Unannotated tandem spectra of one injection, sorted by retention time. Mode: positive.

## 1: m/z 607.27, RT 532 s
strong (>30%): 55.08 189.63 249.13 292.14 330.17 338.20 341.09 396.71 603.44 604.13 605.26 605.36 607.27 607.36

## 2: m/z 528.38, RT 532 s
strong (>30%): 283.20
medium (5-30%): 105.52 109.46 118.31 148.17 187.04 225.13 244.98 284.20 311.22 463.18 467.08 526.41 528.37

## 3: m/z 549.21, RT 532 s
strong (>30%): 119.06 133.06 165.01 166.03 175.11 190.12 226.91 243.04 345.12 376.10 487.32 490.21 547.26 549.21

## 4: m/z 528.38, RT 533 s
strong (>30%): 283.20 311.22
medium (5-30%): 89.31 137.03 149.74 235.95 252.15 262.06 270.55 284.20 284.25 285.20 301.15 413.20

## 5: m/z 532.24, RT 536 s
strong (>30%): 166.06 188.06 219.13 258.31 284.20 384.57 389.68 397.14 449.11 464.25 497.29 529.38 530.44 532.23

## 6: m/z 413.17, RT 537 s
strong (>30%): 170.97 188.97 301.07 413.17
medium (5-30%): 76.32 104.17 105.09 120.41 135.09 163.11 189.98 302.08 339.13 393.26

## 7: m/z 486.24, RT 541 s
strong (>30%): 262.04 374.15 486.24
medium (5-30%): 90.82 111.89 123.01 166.58 201.16 219.04 224.08 375.15 397.08 484.23 486.38

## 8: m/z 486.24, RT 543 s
strong (>30%): 374.14 486.25
medium (5-30%): 119.57 159.96 226.99 262.04 311.23 331.15 374.21 375.15 414.22 429.24 483.25 484.27

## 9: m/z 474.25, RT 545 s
strong (>30%): 362.14 474.25
medium (5-30%): 116.03 153.02 171.03 173.07 190.98 305.10 365.11 386.94 417.19 433.28 471.05 474.31

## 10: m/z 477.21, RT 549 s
strong (>30%): 135.67 153.02 171.03 301.08 305.09 347.71 362.15 365.11 366.12 413.17 475.20 475.29 477.21
medium (5-30%): 97.01

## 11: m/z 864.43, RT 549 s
strong (>30%): 184.03 226.90 333.31 362.84 413.17 441.06 472.23 473.23 474.24 475.26 477.22 540.17 664.11
medium (5-30%): 418.29

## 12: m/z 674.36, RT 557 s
strong (>30%): 279.21 311.19 674.29
medium (5-30%): 121.07 151.11 261.20 279.02 312.19 364.18 535.43 618.34 671.12 671.41 672.30

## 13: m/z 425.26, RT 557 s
strong (>30%): 425.26
medium (5-30%): 99.02 109.07 137.06 139.04 191.15 209.59 222.85 237.06 335.99 354.01 372.58 422.51 425.35

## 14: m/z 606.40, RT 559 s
strong (>30%): 300.22 304.08 322.09 606.30 606.41
medium (5-30%): 104.08 167.10 219.06 301.23 328.25 434.20 435.18 494.20 522.18

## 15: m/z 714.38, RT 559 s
strong (>30%): 184.03 714.38
medium (5-30%): 55.05 146.95 205.04 219.15 269.05 300.24 335.18 510.37 655.32 656.31 711.34 714.47

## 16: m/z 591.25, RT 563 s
strong (>30%): 591.25
medium (5-30%): 195.02 211.01 214.03 229.02 325.86 436.54 479.14 481.18 531.24 531.29 576.20 588.37 591.33

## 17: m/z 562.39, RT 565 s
strong (>30%): 256.20 257.21 284.23 560.29 562.39
medium (5-30%): 138.11 158.93 226.90 236.40 261.13 301.16 372.31 470.30 562.24

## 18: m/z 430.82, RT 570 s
strong (>30%): 90.95 121.07 158.93 161.06 174.01 197.97 226.90 228.91 243.02 249.05 293.03 345.24 429.18 431.21

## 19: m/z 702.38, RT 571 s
strong (>30%): 184.03 337.19 339.21 364.18
medium (5-30%): 226.90 279.20 311.19 325.19 338.19 561.39 562.40 700.35 702.35 702.39

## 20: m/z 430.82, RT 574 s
strong (>30%): 158.93 163.08 211.06 226.90 245.05 429.23
medium (5-30%): 145.83 289.96 293.05 305.15 343.17 429.15 430.97 431.18

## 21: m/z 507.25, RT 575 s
strong (>30%): 393.12 396.15 441.19 505.23 507.25
medium (5-30%): 135.09 154.13 179.06 225.03 262.16 272.24 305.02 337.07 395.15

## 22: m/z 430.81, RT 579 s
strong (>30%): 158.93 226.90 429.28
medium (5-30%): 90.65 98.82 128.39 136.02 275.09 284.13 327.07 363.08 427.65 431.06 431.14

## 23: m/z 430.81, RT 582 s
strong (>30%): 157.06 158.93 181.05 184.03 205.07 226.90 318.09 319.08 319.10 367.78 373.22 429.16 431.15 431.18

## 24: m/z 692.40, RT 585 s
strong (>30%): 184.03
medium (5-30%): 56.64 67.98 120.94 185.09 226.90 320.08 347.15 376.14 379.20 394.16 690.22 692.28 692.39

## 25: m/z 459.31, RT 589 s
strong (>30%): 459.16 459.31
medium (5-30%): 166.05 241.12 295.12 299.92 359.17 373.26 403.21 408.19 457.26 457.30 457.33 459.20

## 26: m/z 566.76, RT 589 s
strong (>30%): 226.90
medium (5-30%): 52.16 101.32 123.08 158.93 171.00 233.17 253.04 275.07 297.08 433.29 550.44 563.25 564.24

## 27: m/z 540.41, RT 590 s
strong (>30%): 256.20 311.22 540.41
medium (5-30%): 154.72 257.21 274.21 283.20 284.23 285.23 302.23 312.22 313.27 331.11 355.73

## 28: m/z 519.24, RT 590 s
strong (>30%): 407.15 517.26 517.34 519.25
medium (5-30%): 107.95 204.93 278.18 371.16 429.27 460.21 517.16 517.30 517.48 519.14

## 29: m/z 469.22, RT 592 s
strong (>30%): 467.71 469.22
medium (5-30%): 66.96 69.53 113.03 128.11 172.07 188.97 236.05 287.97 330.10 347.21 352.30 399.11

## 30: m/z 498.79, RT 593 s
strong (>30%): 56.94 66.83 93.86 125.04 158.93 159.94 226.90 240.02 294.19 417.23 465.27 496.16 496.22 497.10

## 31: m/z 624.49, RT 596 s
strong (>30%): 311.23 340.28 624.49
medium (5-30%): 149.12 209.20 226.90 241.18 277.14 312.23 364.18 420.41 560.24 621.29 624.21

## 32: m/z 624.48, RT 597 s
strong (>30%): 624.48
medium (5-30%): 95.06 123.09 226.90 232.77 234.31 254.64 279.09 311.22 340.28 341.28 359.29 621.27 622.29

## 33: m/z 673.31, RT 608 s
strong (>30%): 561.22 670.32 671.39 673.31 673.38
medium (5-30%): 74.55 235.12 311.18 349.18 389.22 452.36 671.16 671.24 673.24

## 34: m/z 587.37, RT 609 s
strong (>30%): 256.20 312.26 569.34 585.26 585.32 585.35 585.42 587.36
medium (5-30%): 528.34 584.42 584.42 585.28 585.38 587.26

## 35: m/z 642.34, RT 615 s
strong (>30%): 181.04 207.02 213.03 253.02 299.10 309.06 535.20 639.24 639.46
medium (5-30%): 115.69 181.01 191.02 209.03 622.22

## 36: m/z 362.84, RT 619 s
strong (>30%): 158.93 361.18
medium (5-30%): 90.96 137.07 159.93 185.00 207.09 226.90 277.11 345.16 347.07 348.34 352.42 363.12

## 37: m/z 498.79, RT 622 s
strong (>30%): 158.93 226.90 497.23 498.76
medium (5-30%): 51.98 120.70 139.04 159.93 172.07 316.15 433.19 496.22 496.73 499.16

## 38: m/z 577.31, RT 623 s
strong (>30%): 575.28 577.31
medium (5-30%): 158.93 177.12 195.01 205.11 238.87 293.06 295.13 321.10 465.15 517.31 535.11 575.35

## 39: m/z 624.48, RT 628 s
strong (>30%): 216.87 226.90 311.22 312.22 340.28 624.49
medium (5-30%): 87.84 136.56 158.93 404.81 621.27 621.32 622.28 622.45

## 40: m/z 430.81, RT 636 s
strong (>30%): 158.93 226.90
medium (5-30%): 137.73 165.09 226.06 237.06 295.08 304.37 428.21 429.11 429.17 431.12 431.17 431.21

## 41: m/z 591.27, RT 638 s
strong (>30%): 283.20 338.27 589.31
medium (5-30%): 135.09 170.07 186.10 239.12 240.00 265.12 268.15 312.24 365.07 417.20 542.36

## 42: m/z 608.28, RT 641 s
strong (>30%): 80.17 115.03 225.03 273.10 313.76 335.14 448.13 513.24 605.26 606.26 606.34 608.28
medium (5-30%): 138.00 608.41

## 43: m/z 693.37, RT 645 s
strong (>30%): 184.03 226.90 226.93 693.36
medium (5-30%): 54.99 99.60 132.13 158.92 217.05 311.18 340.24 345.12 407.23 689.82

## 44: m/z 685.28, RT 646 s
strong (>30%): 311.19 685.28 685.36 685.40
medium (5-30%): 91.03 133.53 226.90 235.08 281.20 312.19 325.21 683.34 683.45 683.49

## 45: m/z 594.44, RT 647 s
strong (>30%): 283.20 338.26 339.27 594.44
medium (5-30%): 191.03 218.07 223.04 242.15 262.81 284.21 356.28 561.25 591.20 591.32

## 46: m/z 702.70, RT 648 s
strong (>30%): 226.90
medium (5-30%): 175.11 184.03 226.36 227.89 294.87 308.06 360.20 362.84 364.89 429.25 430.83 645.22 699.37

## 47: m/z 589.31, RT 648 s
strong (>30%): 117.06 139.08 201.14 260.08 265.11 311.23 437.16 458.20 529.30 585.38 587.28 589.30 589.35 589.42

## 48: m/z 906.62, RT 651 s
strong (>30%): 205.11 226.90 308.02 362.84 430.82 431.84 498.79 519.25 566.78 766.31 767.30 768.65 903.41 904.41

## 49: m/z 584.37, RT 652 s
strong (>30%): 96.04 145.39 196.04 197.08 258.09 283.20 311.22 312.26 495.02 499.37 536.36 548.26 580.30 584.37

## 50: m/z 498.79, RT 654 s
strong (>30%): 158.93 226.90
medium (5-30%): 77.14 114.16 158.64 180.01 189.01 226.93 267.95 298.85 371.14 389.15 496.21 497.26

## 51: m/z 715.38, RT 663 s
strong (>30%): 184.03 226.90 271.10 280.22 329.17 339.21 340.22 459.28 577.40 647.41 655.31 668.31 713.52 715.37

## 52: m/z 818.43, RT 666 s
strong (>30%): 153.01 164.88 252.03 271.11 406.84 430.83 597.07 815.32 815.46 816.43 818.42
medium (5-30%): 173.41 295.09 507.29

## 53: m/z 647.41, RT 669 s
strong (>30%): 242.87 243.89 645.30 645.35 647.41
medium (5-30%): 159.07 176.02 195.02 209.03 289.07 359.16 371.16 395.14 645.45

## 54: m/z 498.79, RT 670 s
strong (>30%): 158.93 226.90
medium (5-30%): 83.04 108.50 130.13 157.60 166.07 206.08 251.11 258.96 315.12 496.11 496.19 497.21

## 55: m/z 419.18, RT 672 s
strong (>30%): 123.02 181.03 193.03 211.04 251.07 262.09 293.09 304.09 319.08 375.17 417.13 417.16 419.13 419.18

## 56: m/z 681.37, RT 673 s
strong (>30%): 115.06 181.01 209.03 235.00 253.01 256.90 270.92 379.24 397.25 607.25 679.30
medium (5-30%): 157.06 169.02 681.27

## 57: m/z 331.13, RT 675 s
strong (>30%): 126.20 183.07 195.05 208.02 237.58 255.06 275.10 281.08 286.84 329.11 331.13
medium (5-30%): 93.19 263.07

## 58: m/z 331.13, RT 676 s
strong (>30%): 80.76 158.93 195.15 216.99 254.28 329.12 331.14
medium (5-30%): 67.17
weak (<5%): 125.46

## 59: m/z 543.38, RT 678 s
strong (>30%): 543.39
medium (5-30%): 135.05 149.06 201.05 226.90 232.09 256.20 261.05 277.11 284.23 339.06 473.24 540.17 541.37

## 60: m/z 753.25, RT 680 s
strong (>30%): 619.38 685.28 686.28
medium (5-30%): 52.54 361.19 377.22 443.10 496.20 542.15 620.39 687.29 687.38 751.34 751.47

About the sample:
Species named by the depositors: Bryozoans and Tunicates
Mass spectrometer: maXis
Preparation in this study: Extracted with ethyl acetate and methanol; UPLC-MS/MS on a Bruker maXis qTOF.
Study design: Benthic interaction samples (mostly bryozoans and tunicates) were collected from ARMS plates in Moorea.
This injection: extract: ethyl acetate and methanol; setting: ARMS plates, Moorea, Pacific Ocean; method: UPLC-MS/MS qTOF maXis
Dataset: Moorea Interactions 2014 UPLC-MS/MS qTOF Maxis
Keywords: Test complete submission
MassIVE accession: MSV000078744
